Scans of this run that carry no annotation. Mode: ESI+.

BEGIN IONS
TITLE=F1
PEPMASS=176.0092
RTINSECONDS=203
76.9971 4
86.0033 24
86.8833 4
86.9922 10
87.9987 5
88.9811 2
94.9796 2
95.0100 100
95.0682 4
96.0002 12
102.9619 3
104.0157 11
107.0013 11
116.0059 19
118.9967 5
123.9517 3
125.0040 3
146.0047 10
END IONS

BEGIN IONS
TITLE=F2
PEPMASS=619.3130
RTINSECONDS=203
161.0966 3
201.0921 3
221.0820 8
231.1021 5
281.1144 3
295.1313 3
305.1227 3
321.1508 4
337.1438 4
355.1575 5
395.1878 3
397.2049 4
409.2038 3
423.2197 7
441.2293 17
442.2375 7
453.2630 4
501.2514 100
502.2531 24
541.2880 8
601.3052 17
602.3074 5
END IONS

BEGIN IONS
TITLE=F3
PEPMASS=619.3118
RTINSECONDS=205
123.1147 6
131.0858 6
187.1270 6
221.0815 11
267.0940 6
290.1383 6
302.1317 6
323.1288 8
327.1268 7
410.2110 6
423.2013 6
433.2518 7
441.2270 26
442.2271 11
453.2622 16
471.2031 7
501.2532 100
502.2553 40
523.2812 6
541.2849 11
601.3074 24
602.3037 12
END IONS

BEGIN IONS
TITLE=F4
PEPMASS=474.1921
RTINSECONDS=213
125.0224 8
131.0473 13
141.0695 6
155.0520 4
169.0639 5
179.0486 4
183.0797 4
191.0861 6
201.0910 11
211.0717 3
229.0861 100
230.0896 9
303.0998 5
315.1374 14
316.1389 2
381.1454 4
439.1605 3
457.1705 2
END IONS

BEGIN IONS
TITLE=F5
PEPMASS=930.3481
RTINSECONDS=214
125.0223 6
131.0487 4
191.0839 3
201.0904 4
229.0854 100
230.0893 13
315.1375 12
316.1434 3
381.1497 5
439.1550 3
457.1664 6
END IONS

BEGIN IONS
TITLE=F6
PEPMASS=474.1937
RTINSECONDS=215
125.0233 14
131.0491 22
141.0693 10
169.0635 7
170.0709 4
179.0334 13
186.0655 7
191.0834 12
192.0899 4
201.0901 13
211.0714 4
229.0417 3
229.0860 100
230.0896 12
268.0840 3
271.0797 5
277.0726 30
303.1066 5
315.1395 4
316.1353 3
381.1446 4
457.1623 6
END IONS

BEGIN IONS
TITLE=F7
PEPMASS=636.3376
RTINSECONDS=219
113.0941 23
147.0790 39
187.1127 26
201.0895 66
229.0856 22
231.0872 34
247.0991 90
248.0953 24
336.1493 46
347.1633 41
377.1712 33
415.2311 33
433.2383 23
451.2517 100
452.2573 30
457.2283 25
463.2513 52
467.2439 23
481.2617 79
511.2705 97
541.2814 76
559.2963 69
END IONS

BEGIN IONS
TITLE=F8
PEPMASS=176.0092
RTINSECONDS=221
78.9971 5
86.0052 33
86.9935 6
95.0098 100
104.0159 33
106.9975 6
116.0070 36
116.9524 4
117.9978 12
118.9936 7
125.0107 12
146.0043 8
END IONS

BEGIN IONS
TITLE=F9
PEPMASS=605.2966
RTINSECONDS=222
105.0710 57
107.0854 37
121.0655 25
121.1025 36
123.0827 27
131.0861 45
135.0827 63
145.1025 41
147.0816 96
149.0965 52
151.1118 51
157.1053 33
159.0834 36
161.1017 33
163.0768 67
173.0958 35
175.0756 30
205.0871 100
215.1454 26
219.1027 37
233.0817 78
247.0983 36
END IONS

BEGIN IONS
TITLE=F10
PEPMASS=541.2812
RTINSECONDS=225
119.0858 18
147.0798 100
204.0767 18
269.1142 18
283.1010 15
307.1295 21
349.1780 18
367.1889 15
369.1711 16
377.1731 20
379.1917 19
395.1865 41
396.1895 17
431.2239 21
435.2451 16
449.2380 16
453.2592 16
463.2441 30
481.2593 88
513.2974 29
523.2765 22
541.2809 27
END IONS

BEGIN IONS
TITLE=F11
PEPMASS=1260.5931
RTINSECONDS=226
147.0800 5
209.1525 2
229.0823 2
231.1357 2
245.0795 12
246.0833 3
299.0888 6
313.1045 3
503.2389 5
521.2507 14
522.2578 5
550.2552 6
551.2563 5
559.2888 3
560.2996 2
581.2717 59
582.2755 19
583.2761 3
641.2933 100
642.2969 37
643.3005 7
END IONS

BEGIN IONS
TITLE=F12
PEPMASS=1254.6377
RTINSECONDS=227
113.0973 9
147.0810 49
205.1602 6
217.0895 9
229.0870 9
245.0809 40
246.0870 6
339.1620 6
361.1832 6
367.1914 7
377.1764 5
395.1854 13
431.2245 12
449.2342 13
463.2499 16
481.2623 30
482.2635 6
509.2572 6
541.2831 77
542.2865 17
559.2950 100
560.2974 28
END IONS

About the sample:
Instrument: Maxis II HD Bruker q-TOF
Study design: A spectral library of natural product standards from the NIH NGC collection, analysed by untargeted LC-MS/MS in positive ionization mode. Each run is a pooled well of pure compounds from a 96-well plate, so there are no experimental groups to compare.
Material: pentanedioic acid
Run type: standard
Study: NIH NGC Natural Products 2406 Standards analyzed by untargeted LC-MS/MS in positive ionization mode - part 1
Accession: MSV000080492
